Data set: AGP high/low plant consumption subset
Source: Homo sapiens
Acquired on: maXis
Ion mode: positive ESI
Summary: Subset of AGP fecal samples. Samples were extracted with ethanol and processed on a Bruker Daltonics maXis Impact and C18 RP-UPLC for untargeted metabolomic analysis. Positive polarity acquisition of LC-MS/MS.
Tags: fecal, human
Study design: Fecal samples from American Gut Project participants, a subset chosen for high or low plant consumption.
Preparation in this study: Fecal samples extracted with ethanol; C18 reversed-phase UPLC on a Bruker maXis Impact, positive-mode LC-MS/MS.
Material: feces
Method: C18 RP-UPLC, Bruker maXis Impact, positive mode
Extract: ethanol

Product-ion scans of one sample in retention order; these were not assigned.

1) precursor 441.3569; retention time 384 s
83.0843,4; 109.1002,8; 121.1031,9; 144.1017,8; 160.0862,4; 203.1476,6; 218.1568,5; 261.2384,6; 263.2713,7; 427.3628,5
438.3496,5; 439.2169,6; 439.3180,7; 441.3573,100

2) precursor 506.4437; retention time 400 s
89.0603,4; 95.0837,4; 107.0893,4; 109.1017,6; 139.1173,4; 153.1313,4; 169.9808,4; 183.1113,4; 265.1286,3; 311.2953,100
312.2951,8; 461.3825,12; 504.3943,4; 506.4395,13

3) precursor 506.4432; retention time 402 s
91.0502,7; 95.0499,8; 98.9877,10; 101.0581,8; 120.0953,8; 200.1294,8; 206.1053,10; 265.2543,9; 275.1064,8; 311.2982,100
312.2973,19; 320.2101,10; 490.3626,8; 504.2923,8

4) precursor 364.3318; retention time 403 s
79.0560,3; 121.0278,3; 137.1329,5; 140.1502,4; 144.1759,4; 152.0803,3; 294.3141,47; 295.3192,16; 320.0822,3; 335.3179,3
335.3455,3; 344.3420,3; 362.3199,5; 364.3314,100

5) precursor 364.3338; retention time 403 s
109.0995,3; 119.0868,2; 151.0824,2; 179.9866,2; 230.1995,1; 280.3072,3; 285.0745,2; 294.3157,37; 295.3209,6; 346.3242,2
351.3251,1; 362.3082,5; 362.6974,2; 364.3320,100

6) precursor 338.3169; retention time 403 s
95.0865,7; 97.1012,5; 109.1038,6; 113.0832,4; 126.0669,5; 139.0747,13; 153.1620,4; 155.1241,3; 156.1367,4; 268.3008,77
269.3062,7; 336.2506,8; 336.3194,69; 338.3150,100

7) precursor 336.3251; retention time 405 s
81.0709,8; 95.0873,11; 97.0974,9; 98.0617,5; 109.0929,6; 112.0784,5; 123.0824,6; 139.0766,16; 179.1432,4; 194.0889,7
222.1343,6; 268.2998,44; 334.3192,13; 336.3235,100

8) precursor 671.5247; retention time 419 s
81.0690,9; 145.0999,18; 161.1313,9; 215.1796,8; 245.1520,8; 279.2314,8; 309.2548,26; 310.2578,12; 337.2523,22; 355.2615,100
356.2647,27; 357.2806,10; 373.2726,24; 374.2784,11

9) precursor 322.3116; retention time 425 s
85.0663,8; 86.0936,10; 110.0655,10; 112.0767,8; 155.0869,11; 209.1435,11; 210.1196,12; 215.1653,9; 225.1634,10; 235.1317,11
245.2275,8; 303.2766,8; 322.3089,100

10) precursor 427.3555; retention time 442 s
159.1168,6; 161.1334,5; 165.1214,5; 176.0829,4; 188.1519,4; 198.1018,6; 201.1352,5; 258.2358,6; 273.2156,5; 279.2257,5
289.2148,5; 410.3439,4; 425.3545,10; 427.3558,100

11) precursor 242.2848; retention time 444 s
85.1021,13; 201.1517,13; 242.2843,100

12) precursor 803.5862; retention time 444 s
109.0996,2; 117.0897,2; 184.0747,6; 199.1501,2; 233.1766,2; 291.2150,2; 367.3617,4; 368.3620,8; 604.9818,2; 621.8438,2
799.6309,3; 800.6381,2; 801.5861,3; 803.5894,100
